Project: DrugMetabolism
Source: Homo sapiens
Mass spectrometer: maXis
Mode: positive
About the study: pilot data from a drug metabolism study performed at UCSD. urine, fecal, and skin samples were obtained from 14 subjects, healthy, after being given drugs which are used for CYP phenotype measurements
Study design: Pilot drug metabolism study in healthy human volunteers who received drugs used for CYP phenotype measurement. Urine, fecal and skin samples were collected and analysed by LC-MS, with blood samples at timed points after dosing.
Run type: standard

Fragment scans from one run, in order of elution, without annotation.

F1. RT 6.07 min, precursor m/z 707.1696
strong (>30%): 707.1682 365.1340
medium (5-30%): 372.0964 371.1037 367.1466 366.1418 361.0161 337.1089
weak (<5%): 493.9909 467.3193 456.8198 453.9617 451.3060 447.1176 446.1109 429.0875 409.2678 395.0670 392.3425 356.0677 305.8694 298.0954 297.0713 271.2043 242.0771 227.0444 224.0695 224.0443 223.1235 223.0863 223.0620 209.0264 195.1511 166.1288 135.1198 115.9554

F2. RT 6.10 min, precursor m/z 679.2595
strong (>30%): 366.1400 365.1351 337.1036
medium (5-30%): 367.1460
weak (<5%): 338.1095

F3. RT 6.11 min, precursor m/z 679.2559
strong (>30%): 365.1356 337.1042
medium (5-30%): 366.1405 338.1076
weak (<5%): 367.1390

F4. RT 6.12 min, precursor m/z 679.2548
strong (>30%): 365.1366 337.1046
medium (5-30%): 366.1391 338.1133
weak (<5%): 677.4814

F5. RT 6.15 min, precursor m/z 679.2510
strong (>30%): 366.1366 365.1381 337.1046
medium (5-30%): 338.1027
weak (<5%): 677.4771 367.1391 147.1033

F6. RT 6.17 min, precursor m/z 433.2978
strong (>30%): 433.2998
medium (5-30%): 431.2346 419.2640 416.3260 410.0080 402.1354 377.0489 359.0799 350.1895 344.7904 339.1570 330.9629 308.0636 283.0916 281.1073 269.0862 267.0856 251.1534 240.9371 237.1124 230.9967 229.0030 214.9890 214.0034 213.0054 210.9964 198.9621 197.0102 196.9725 195.0141 194.9976 181.9656 180.9787 166.9801 163.1495 135.0372

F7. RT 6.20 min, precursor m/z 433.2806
strong (>30%): 267.0846 213.0489 213.0074 197.0089 194.9913 180.9778 179.0005
medium (5-30%): 395.3035 373.2551 372.2734 365.1297 352.1841 321.1412 315.1161 313.1656 297.1269 295.0630 283.0834 281.2683 263.0961 253.0989 249.0813 233.1487 231.0168 230.0019 229.0026 216.9828 211.0915 199.9899 183.0089 179.1517 164.9898 163.0609 162.0933 133.0996 113.0571

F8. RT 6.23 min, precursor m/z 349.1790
strong (>30%): 349.1841
medium (5-30%): 347.1694 304.0230 146.9992
weak (<5%): 309.1232 302.9094 283.9084 283.2650 278.0427 273.0635 271.7523 247.1069 241.1156 234.1216 223.1163 215.0225 163.1097 162.9116 146.0539 128.9838

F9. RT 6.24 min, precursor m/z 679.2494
strong (>30%): 365.1365 337.1026
medium (5-30%): 366.1375 338.1069

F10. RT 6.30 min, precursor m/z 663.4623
strong (>30%): 608.4109 607.3879 552.3376 551.3229 496.2733 495.2599 337.1021 108.0818
medium (5-30%): 660.7286 642.9802 619.0402 581.9267 539.9872 493.3213 490.4276 456.2708 447.1952 447.0653 439.1991 439.1301 393.2059 392.3263 384.3462 373.3347 366.1111 347.2570 332.9534 322.7104 314.0684 311.2845 280.2624 251.0450 166.1254 147.1134 121.0756 117.0884

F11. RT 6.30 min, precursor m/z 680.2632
strong (>30%): 365.1367 337.1070
medium (5-30%): 366.1401 338.1096
weak (<5%): 367.1327

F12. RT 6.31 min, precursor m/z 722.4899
strong (>30%): 685.4304 664.4579 663.4589 607.3940
medium (5-30%): 722.4994 719.4533 688.4351 686.4283 685.5042 682.4838 665.4722 664.3851 622.0090 608.3993 607.3370 552.3400 551.3370 539.1509 496.2596 495.2582 475.0096 471.2202 440.1909 439.2139 429.8370 411.1594 383.1436 365.1351 351.2032 337.1054 334.9795 298.1376 284.9677 117.9572 117.0852
weak (<5%): 176.9935
